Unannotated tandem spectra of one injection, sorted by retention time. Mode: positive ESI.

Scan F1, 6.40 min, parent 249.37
ions = {85.04: 17, 126.11: 6, 144.14: 7, 162.25: 6, 176.28: 4, 190.27: 95, 204.30: 100, 232.33: 13, 249.37: 8}

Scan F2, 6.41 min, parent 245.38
ions = {55.07: 7, 55.11: 45, 57.09: 19, 67.12: 11, 81.15: 12, 83.17: 35, 97.20: 66, 107.19: 19, 115.09: 15, 125.16: 5, 125.22: 79, 135.21: 9, 153.24: 10, 165.93: 6, 171.27: 17, 173.54: 16, 177.15: 17, 189.30: 79, 195.18: 6, 227.35: 24, 245.38: 100, 245.41: 17}

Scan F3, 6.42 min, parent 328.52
ions = {86.18: 4, 90.12: 1, 99.08: 4, 173.54: 5, 183.30: 2, 227.33: 9, 236.26: 2, 252.39: 3, 252.45: 4, 265.14: 2, 270.42: 11, 270.47: 7, 282.46: 11, 287.41: 2, 310.49: 2, 310.55: 4, 328.41: 2, 328.49: 3, 328.52: 100, 328.55: 3, 328.57: 14}

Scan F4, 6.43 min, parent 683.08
ions = {95.11: 26, 118.15: 15, 121.15: 8, 145.21: 19, 147.19: 100, 165.22: 9, 173.54: 11, 189.28: 14, 191.26: 34, 235.33: 12, 469.78: 4, 629.98: 21, 630.98: 8, 683.08: 17}

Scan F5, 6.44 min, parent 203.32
ions = {55.01: 4, 55.04: 4, 55.04: 4, 55.11: 24, 68.80: 5, 70.19: 5, 70.55: 4, 71.13: 11, 73.05: 5, 76.10: 18, 83.17: 30, 85.04: 5, 91.14: 5, 121.16: 90, 121.22: 4, 126.84: 5, 160.26: 7, 173.55: 18, 178.00: 4, 197.17: 4, 203.32: 100, 203.36: 66}

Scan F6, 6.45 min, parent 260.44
ions = {109.21: 10, 119.20: 7, 133.23: 16, 151.26: 8, 154.28: 26, 155.10: 5, 161.26: 6, 165.25: 7, 173.12: 7, 173.54: 8, 173.55: 8, 179.28: 12, 183.28: 6, 186.33: 87, 189.34: 25, 191.14: 4, 191.15: 5, 196.16: 5, 214.18: 5, 260.42: 39, 260.44: 52, 260.46: 100}

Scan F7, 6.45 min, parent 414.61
ions = {107.03: 2, 109.03: 2, 173.54: 13, 204.26: 2, 213.08: 2, 229.07: 2, 243.35: 3, 257.38: 24, 285.41: 25, 303.43: 36, 334.47: 3, 351.52: 4, 352.50: 39, 352.52: 4, 353.51: 9, 369.55: 15, 370.64: 6, 374.36: 2, 379.54: 7, 380.53: 5, 397.57: 21, 414.61: 100}

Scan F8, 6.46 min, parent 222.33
ions = {58.12: 52, 65.52: 3, 91.14: 28, 107.16: 5, 112.08: 23, 118.16: 13, 119.17: 48, 135.18: 33, 137.54: 4, 140.10: 13, 158.13: 5, 163.20: 24, 163.24: 4, 164.23: 5, 173.54: 5, 173.55: 8, 178.30: 39, 181.30: 8, 204.34: 4, 222.33: 100, 222.37: 74, 222.41: 40}

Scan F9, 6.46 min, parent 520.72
ions = {97.20: 6, 125.22: 14, 189.30: 12, 203.33: 37, 204.33: 5, 227.35: 17, 245.38: 10, 259.41: 100, 260.42: 18, 277.44: 8, 485.65: 28, 486.65: 10}

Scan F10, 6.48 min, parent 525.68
ions = {110.33: 6, 113.84: 6, 123.95: 7, 125.96: 6, 130.41: 5, 161.33: 6, 173.53: 6, 173.54: 30, 173.55: 10, 218.61: 6, 223.67: 6, 242.59: 5, 261.71: 5, 299.44: 100, 300.45: 24, 318.16: 5, 339.06: 6, 427.62: 7, 507.65: 14, 508.66: 7, 517.40: 6, 525.68: 14}

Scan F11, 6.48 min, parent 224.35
ions = {57.00: 5, 58.12: 12, 60.14: 9, 73.01: 6, 79.13: 20, 91.04: 3, 91.14: 10, 93.16: 64, 95.14: 5, 114.08: 48, 119.17: 5, 121.18: 25, 132.11: 26, 142.10: 17, 155.14: 13, 156.13: 5, 160.13: 29, 165.22: 41, 183.17: 11, 201.17: 3, 224.35: 100, 224.41: 7}

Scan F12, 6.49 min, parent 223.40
ions = {57.00: 8, 58.12: 6, 70.13: 10, 72.15: 16, 79.13: 6, 93.16: 17, 98.07: 7, 113.08: 5, 114.08: 100, 121.18: 10, 122.18: 7, 132.10: 17, 141.10: 5, 142.10: 59, 155.14: 5, 156.13: 6, 160.13: 22, 164.27: 10, 165.22: 12, 201.17: 5, 206.36: 22, 223.40: 62}

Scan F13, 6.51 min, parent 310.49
ions = {59.11: 45, 87.13: 6, 103.18: 100, 115.15: 10, 135.18: 7, 161.26: 8, 161.28: 22, 173.25: 35, 173.54: 13, 179.31: 9, 209.32: 5, 237.35: 5, 246.56: 4, 292.48: 19, 310.47: 5, 310.51: 17, 310.54: 6, 310.56: 5}

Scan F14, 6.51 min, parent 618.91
ions = {125.22: 7, 189.30: 7, 203.33: 22, 227.35: 11, 245.38: 6, 259.41: 100, 260.42: 16, 277.44: 18}

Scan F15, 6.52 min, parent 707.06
ions = {173.54: 11, 290.50: 6, 382.64: 100, 383.64: 23, 544.85: 43, 545.86: 16, 707.07: 79}

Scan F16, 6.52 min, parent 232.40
ions = {106.07: 15, 110.17: 5, 120.20: 3, 134.23: 4, 136.21: 5, 150.10: 8, 150.24: 4, 158.25: 8, 162.25: 10, 163.26: 5, 168.13: 6, 172.28: 11, 173.55: 5, 174.30: 5, 176.28: 3, 186.31: 33, 191.17: 2, 214.37: 42, 232.36: 3, 232.40: 100}

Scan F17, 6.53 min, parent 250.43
ions = {59.11: 7, 64.03: 5, 64.80: 5, 73.50: 4, 96.29: 5, 108.15: 8, 109.16: 5, 136.21: 9, 146.84: 8, 146.85: 5, 154.73: 5, 173.54: 5, 173.55: 5, 178.08: 5, 192.33: 29, 193.28: 15, 210.36: 5, 211.30: 4, 220.35: 100, 234.38: 7}

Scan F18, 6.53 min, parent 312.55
ions = {59.11: 53, 91.14: 6, 103.18: 100, 117.21: 6, 139.15: 17, 161.28: 14, 173.54: 24, 173.55: 6, 197.25: 6, 272.43: 5, 294.46: 5, 295.50: 16, 312.51: 5, 312.57: 22}

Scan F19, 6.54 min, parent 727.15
ions = {91.42: 5, 95.11: 41, 113.17: 5, 118.15: 7, 121.15: 12, 132.47: 5, 142.09: 5, 145.21: 16, 147.19: 100, 165.12: 5, 165.22: 9, 173.54: 11, 173.55: 8, 189.28: 16, 191.26: 32, 233.35: 5, 235.33: 12, 279.40: 6, 286.70: 5, 674.06: 13, 675.06: 8, 727.16: 14}

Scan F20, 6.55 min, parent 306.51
ions = {137.20: 18, 146.24: 6, 162.25: 6, 171.31: 10, 173.54: 11, 183.08: 7, 260.46: 6, 265.40: 21, 270.45: 8, 288.48: 100, 289.49: 6, 306.47: 12, 306.51: 91, 306.55: 5}

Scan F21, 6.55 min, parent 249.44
ions = {85.04: 21, 103.07: 4, 120.20: 1, 121.10: 2, 124.10: 1, 126.11: 7, 144.14: 9, 149.22: 2, 150.20: 2, 162.17: 2, 163.30: 4, 167.18: 3, 173.54: 3, 192.32: 2, 193.30: 2, 204.38: 16, 208.34: 1, 227.18: 2, 231.38: 3, 232.40: 16, 249.41: 6, 249.44: 100}

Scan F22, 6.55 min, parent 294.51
ions = {58.05: 4, 59.11: 95, 63.84: 4, 66.31: 5, 70.99: 5, 85.30: 5, 95.33: 5, 97.02: 5, 101.47: 6, 103.18: 100, 109.17: 6, 133.23: 7, 142.92: 5, 152.00: 5, 161.28: 9, 173.54: 17, 188.19: 5, 235.41: 8, 246.39: 8, 278.45: 11}

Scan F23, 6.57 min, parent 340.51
ions = {74.10: 10, 80.13: 14, 87.13: 13, 95.18: 30, 119.20: 14, 133.23: 13, 161.26: 12, 166.25: 11, 175.29: 33, 202.32: 18, 203.31: 26, 207.34: 17, 234.38: 15, 262.40: 15, 280.43: 11, 294.46: 71, 340.51: 100}

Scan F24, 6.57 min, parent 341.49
ions = {80.13: 9, 85.12: 6, 95.18: 11, 96.18: 9, 106.08: 6, 139.98: 5, 169.12: 6, 173.54: 9, 173.55: 21, 203.31: 9, 203.33: 10, 204.31: 15, 207.34: 10, 208.35: 10, 209.29: 11, 289.11: 6, 295.47: 48, 301.37: 10, 341.49: 100, 341.52: 73, 341.58: 13, 341.60: 10}

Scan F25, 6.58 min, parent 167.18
ions = {57.02: 10, 85.04: 100, 103.07: 23, 121.10: 9, 126.11: 12, 144.14: 9, 167.32: 28}

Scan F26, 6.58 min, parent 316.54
ions = {71.12: 2, 95.18: 1, 99.14: 16, 100.09: 1, 119.20: 1, 123.20: 2, 155.26: 1, 160.27: 1, 165.25: 6, 173.55: 2, 183.28: 18, 184.29: 2, 221.34: 1, 263.39: 3, 276.16: 1, 281.42: 6, 316.51: 2, 316.54: 100}

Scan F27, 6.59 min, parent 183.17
ions = {57.00: 11, 59.99: 13, 71.12: 12, 73.01: 14, 81.15: 8, 95.18: 15, 97.16: 14, 99.14: 22, 114.08: 83, 119.09: 43, 123.20: 38, 125.18: 14, 132.10: 40, 137.23: 9, 142.10: 10, 142.12: 27, 155.14: 26, 160.13: 10, 165.25: 12, 173.54: 45, 183.28: 12, 183.37: 100}

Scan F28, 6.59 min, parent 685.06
ions = {93.55: 5, 97.12: 7, 113.75: 5, 114.24: 60, 115.25: 6, 154.27: 7, 173.53: 11, 173.55: 40, 173.56: 7, 173.59: 6, 229.37: 9, 234.61: 7, 246.41: 56, 247.42: 7, 359.38: 8, 360.63: 18, 396.85: 8, 408.63: 9, 415.14: 6, 522.85: 27, 523.85: 7, 685.06: 100}

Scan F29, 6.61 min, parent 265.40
ions = {69.13: 3, 81.15: 3, 105.17: 3, 107.19: 3, 116.65: 3, 119.20: 3, 135.21: 3, 159.27: 3, 161.15: 4, 173.55: 9, 207.30: 17, 207.34: 5, 224.35: 3, 234.38: 11, 247.38: 5, 265.40: 100, 265.45: 14}

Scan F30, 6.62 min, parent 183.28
ions = {57.00: 16, 71.12: 51, 81.15: 29, 93.16: 31, 95.18: 46, 97.16: 56, 99.14: 94, 109.21: 16, 114.08: 100, 119.09: 39, 119.20: 18, 123.20: 88, 125.18: 60, 132.10: 17, 137.23: 40, 142.10: 21, 142.12: 27, 142.26: 18, 151.22: 19, 165.25: 50, 183.28: 58, 183.37: 95}

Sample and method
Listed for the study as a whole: Synechococcus, environmental samples
MS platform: Orbitrap ID-X
Preparation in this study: Solid-phase extraction (PPL) of marine DOM and algal extracts; LC-MS/MS on Orbitrap ID-X, positive mode, data-dependent MS2.
Extract: PPL solid-phase extraction
Method: Orbitrap ID-X, positive mode, MS2
Material: algal extract
Dataset: DOM Interlab-LCMS 2021 - lab13
